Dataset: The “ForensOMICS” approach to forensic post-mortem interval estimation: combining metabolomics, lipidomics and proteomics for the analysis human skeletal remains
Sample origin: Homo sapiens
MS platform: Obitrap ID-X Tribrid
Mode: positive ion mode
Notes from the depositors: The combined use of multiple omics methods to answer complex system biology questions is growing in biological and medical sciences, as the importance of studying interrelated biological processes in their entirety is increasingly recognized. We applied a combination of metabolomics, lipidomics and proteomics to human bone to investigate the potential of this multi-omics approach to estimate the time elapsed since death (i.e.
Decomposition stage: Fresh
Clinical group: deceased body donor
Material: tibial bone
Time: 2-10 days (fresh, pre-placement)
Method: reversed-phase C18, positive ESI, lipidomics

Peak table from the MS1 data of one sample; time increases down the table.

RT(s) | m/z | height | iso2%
829 | 584.475 | 2.5e6 | -
829 | 876.664 | 2.4e6 | -
829 | 1140.822 | 2.4e6 | -
829 | 878.642 | 2.3e6 | -
829 | 848.697 | 2.3e6 | -
829 | 601.943 | 2.3e6 | -
829 | 869.725 | 2.3e6 | -
829 | 540.412 | 2.3e6 | -
829 | 972.787 | 2.3e6 | -
829 | 754.620 | 2.3e6 | -
829 | 913.757 | 2.3e6 | -
829 | 672.491 | 2.2e6 | -
829 | 924.143 | 2.2e6 | -
829 | 776.575 | 2.2e6 | -
829 | 628.465 | 2.2e6 | -
829 | 870.756 | 2.2e6 | -
829 | 822.683 | 2.2e6 | -
829 | 760.543 | 2.2e6 | -
829 | 638.574 | 2.2e6 | -
829 | 834.719 | 2.1e6 | -
829 | 820.601 | 2.1e6 | -
829 | 909.717 | 2.0e6 | -
829 | 858.720 | 2.0e6 | -
829 | 616.460 | 2.0e6 | -
829 | 816.641 | 2.0e6 | -
829 | 496.386 | 1.9e6 | -
829 | 982.829 | 1.9e6 | -
829 | 843.585 | 1.9e6 | -
829 | 974.803 | 1.9e6 | -
829 | 824.698 | 1.9e6 | -
829 | 796.667 | 1.9e6 | -
829 | 962.835 | 1.9e6 | -
829 | 716.554 | 1.9e6 | -
829 | 780.673 | 1.8e6 | -
829 | 968.810 | 1.8e6 | -
829 | 778.657 | 1.8e6 | -
829 | 970.770 | 1.8e6 | -
829 | 920.690 | 1.8e6 | -
829 | 584.438 | 1.8e6 | -
829 | 794.651 | 1.8e6 | -
